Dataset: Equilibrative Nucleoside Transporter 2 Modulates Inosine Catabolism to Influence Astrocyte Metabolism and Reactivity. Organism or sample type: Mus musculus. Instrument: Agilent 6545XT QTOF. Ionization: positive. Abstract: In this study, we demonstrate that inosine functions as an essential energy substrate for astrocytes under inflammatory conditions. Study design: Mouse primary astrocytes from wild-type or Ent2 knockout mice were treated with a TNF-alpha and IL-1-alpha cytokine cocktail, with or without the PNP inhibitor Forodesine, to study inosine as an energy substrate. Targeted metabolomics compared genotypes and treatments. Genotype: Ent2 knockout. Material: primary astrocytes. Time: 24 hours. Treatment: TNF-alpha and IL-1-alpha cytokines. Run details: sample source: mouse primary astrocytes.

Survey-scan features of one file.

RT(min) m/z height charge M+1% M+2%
6.26 101.060 4.3e2 - - -
6.26 689.068 3.3e2 - - -
6.27 105.954 6.1e2 - - -
6.27 359.124 4.7e2 - - -
6.27 205.034 4.3e2 - - -
6.27 119.087 4.0e2 - - -
6.27 183.102 3.1e2 - - -
6.27 463.318 3.1e2 - - -
6.27 85.065 2.6e2 - - -
6.28 180.998 4.1e2 - - -
6.28 123.117 3.1e2 - - -
6.29 90.935 6.0e2 - - -
6.29 62.929 3.6e2 - - -
6.30 123.056 3.9e2 - - -
6.30 130.142 3.6e2 - - -
6.30 154.086 3.4e2 - - -
6.30 121.040 2.8e2 - - -
6.30 98.060 3.1e2 - - -
6.30 195.138 3.0e2 - - -
6.31 103.955 1.6e3 - - -
6.31 92.934 3.7e2 - - -
6.32 81.913 6.5e2 - - -
6.32 302.156 3.3e2 - - -
6.33 629.243 5.4e2 - - -
6.33 637.311 4.3e2 3 104 -
6.34 581.187 8.6e2 - - -
6.34 93.070 7.4e2 - - -
6.34 91.054 5.4e2 - - -
6.34 941.453 4.2e2 3 134 -
6.35 505.971 1.1e3 - - -
6.35 99.100 3.7e2 - - -
6.35 484.984 3.3e2 - - -
6.35 543.927 6.4e2 - - -
6.35 527.954 4.0e2 - - -
6.36 521.946 8.0e2 - - -
6.36 113.060 5.2e2 - - -
6.36 196.877 5.1e2 - - -
6.36 169.086 4.5e2 - - -
6.36 125.071 3.5e2 - - -
6.36 143.154 2.8e2 - - -
6.36 565.908 2.6e2 - - -
6.37 109.065 3.7e2 - - -
6.38 147.113 1.5e3 - - -
6.38 180.998 4.0e2 - - -
6.39 82.065 8.5e2 - - -
6.39 413.213 8.3e2 - - -
6.39 95.024 8.3e2 - - -
6.39 182.082 2.7e2 - - -
6.39 94.040 2.6e2 - - -
6.40 85.065 4.3e2 - - -
6.41 320.218 4.1e2 - - -
6.41 67.055 3.2e2 - - -
6.42 176.875 4.4e2 - - -
6.43 203.223 4.9e2 - - -
6.43 183.148 3.9e2 - - -
6.43 139.095 2.7e2 - - -
6.44 144.138 5.0e2 - - -
6.44 73.085 4.8e2 - - -
6.44 153.138 3.8e2 - - -
6.44 251.982 3.2e2 - - -
6.44 95.060 3.1e2 - - -
6.45 96.081 6.6e2 - - -
6.45 56.049 4.4e2 - - -
6.45 202.180 5.3e2 - - -
6.45 124.076 4.4e2 - - -
6.45 123.055 3.1e2 - - -
6.46 427.377 3.1e2 - - -
6.48 561.952 1.1e3 - - -
6.48 583.933 6.8e2 - - -
6.48 605.914 3.4e2 - - -
6.49 98.976 5.6e2 - - -
6.49 152.057 3.9e2 - - -
6.49 137.097 3.8e2 - - -
6.50 223.977 8.0e2 - - -
6.50 567.959 6.0e2 - - -
6.50 111.044 3.6e2 - - -
6.50 107.086 3.6e2 - - -
6.51 425.361 3.8e2 - - -
6.53 140.056 5.4e2 - - -
6.54 182.080 6.5e2 - - -
6.54 138.066 6.1e2 - - -
6.55 113.046 5.3e2 - - -
6.55 196.877 3.2e2 - - -
6.55 183.102 2.5e2 - - -
6.56 100.076 1.0e3 - - -
6.57 109.065 4.1e2 - - -
6.57 143.154 4.0e2 - - -
6.57 88.039 3.0e2 - - -
6.57 250.987 2.9e2 - - -
6.58 437.302 3.1e2 - - -
6.59 165.054 3.6e2 - - -
6.59 185.127 3.3e2 - - -
6.59 142.142 2.6e2 - - -
6.60 137.096 3.6e2 - - -
6.60 85.065 3.4e2 - - -
6.61 240.170 5.5e2 - - -
6.61 125.071 3.9e2 - - -
6.62 180.998 3.1e2 - - -
6.63 121.040 3.8e2 - - -
6.64 429.239 3.1e2 - - -
6.65 421.328 3.4e2 - - -
6.65 112.076 3.3e2 - - -
6.65 129.102 9.6e2 - - -
6.65 434.261 7.4e2 - - -
6.65 124.086 4.0e2 - - -
6.65 200.139 4.0e2 - - -
6.65 189.125 3.9e2 - - -
6.65 121.064 3.7e2 - - -
6.65 201.123 3.3e2 - - -
6.66 147.113 1.3e3 - - -
6.66 115.076 4.2e2 - - -
6.67 142.142 2.4e2 - - -
6.68 434.762 3.5e2 - - -
6.68 218.859 3.1e2 - - -
6.69 463.317 2.9e2 - - -
6.70 165.054 3.8e2 - - -
6.70 95.060 3.7e2 - - -
6.71 109.064 3.5e2 - - -
6.72 180.904 4.4e2 - - -
6.72 143.154 3.6e2 - - -
6.72 137.097 3.5e2 - - -
6.73 153.138 3.8e2 - - -
6.74 196.877 3.1e2 - - -
6.75 112.076 3.5e2 - - -
6.75 157.169 3.2e2 - - -
6.75 123.055 3.1e2 - - -
6.75 55.054 6.2e2 - - -
6.75 56.049 3.1e2 - - -
6.75 143.117 3.0e2 - - -
6.76 205.119 3.3e2 - - -
6.78 154.086 3.2e2 - - -
6.78 139.094 2.9e2 - - -
6.79 124.077 4.7e2 - - -
6.79 153.138 4.2e2 - - -
6.81 205.035 3.0e2 - - -
6.81 142.142 2.9e2 - - -
6.81 101.060 2.7e2 - - -
6.82 111.044 3.5e2 - - -
6.84 100.076 1.4e3 - - -
6.84 244.148 7.4e2 - - -
6.84 263.171 6.3e2 - - -
6.84 117.103 1.2e3 - - -
6.84 116.107 1.1e3 - - -
6.84 291.184 4.6e2 - - -
6.84 90.935 2.9e2 - - -
6.85 142.032 7.6e2 - - -
6.87 325.160 5.2e2 - - -
6.87 227.187 4.5e2 - - -
6.89 203.223 9.5e2 - - -
6.89 110.096 7.3e2 - - -
6.89 310.187 3.3e2 - - -
6.89 164.929 3.2e2 - - -
6.89 230.132 4.9e2 - - -
6.89 155.070 4.3e2 - - -
6.89 429.241 2.8e2 - - -
6.90 216.226 9.0e2 - - -
6.90 200.094 5.4e2 - - -
6.90 199.132 3.5e2 - - -
6.91 262.128 3.8e2 - - -
6.92 359.123 2.8e2 - - -
6.93 115.123 1.6e3 - - -
6.94 160.901 1.2e3 - - -
6.94 109.064 4.2e2 - - -
6.94 169.133 3.3e2 - - -
6.94 195.138 3.3e2 - - -
6.97 187.144 7.1e2 - - -
6.98 153.091 4.0e2 - - -
6.99 113.115 3.8e2 - - -
6.99 143.154 3.8e2 - - -
6.99 180.998 3.3e2 - - -
7.01 99.099 5.0e2 - - -
7.02 179.128 3.7e2 - - -
7.03 228.226 1.4e3 - - -
7.03 205.035 2.9e2 - - -
7.04 198.197 6.0e2 - - -
7.04 124.086 3.4e2 - - -
7.04 124.076 4.7e2 - - -
7.04 139.095 2.9e2 - - -
7.04 123.055 2.8e2 - - -
7.05 111.080 4.2e2 - - -
7.06 139.051 6.5e2 - - -
7.06 108.080 2.7e2 - - -
7.07 725.004 4.1e2 3 129 -
7.08 200.094 4.4e2 - - -
7.08 250.987 3.6e2 - - -
7.09 130.123 3.7e2 - - -
7.09 180.998 3.6e2 - - -
7.09 111.044 3.3e2 - - -
7.10 165.054 3.9e2 - - -
7.10 112.076 3.4e2 - - -
7.11 425.362 3.5e2 - - -
7.11 90.111 2.5e2 - - -
7.13 427.377 3.3e2 - - -
7.14 239.114 5.3e2 - - -
7.14 113.115 3.2e2 - - -
7.15 164.929 3.0e2 - - -
7.15 195.138 2.5e2 - - -
7.16 130.142 5.2e2 - - -
7.17 107.086 4.3e2 - - -
7.17 94.065 2.9e2 - - -
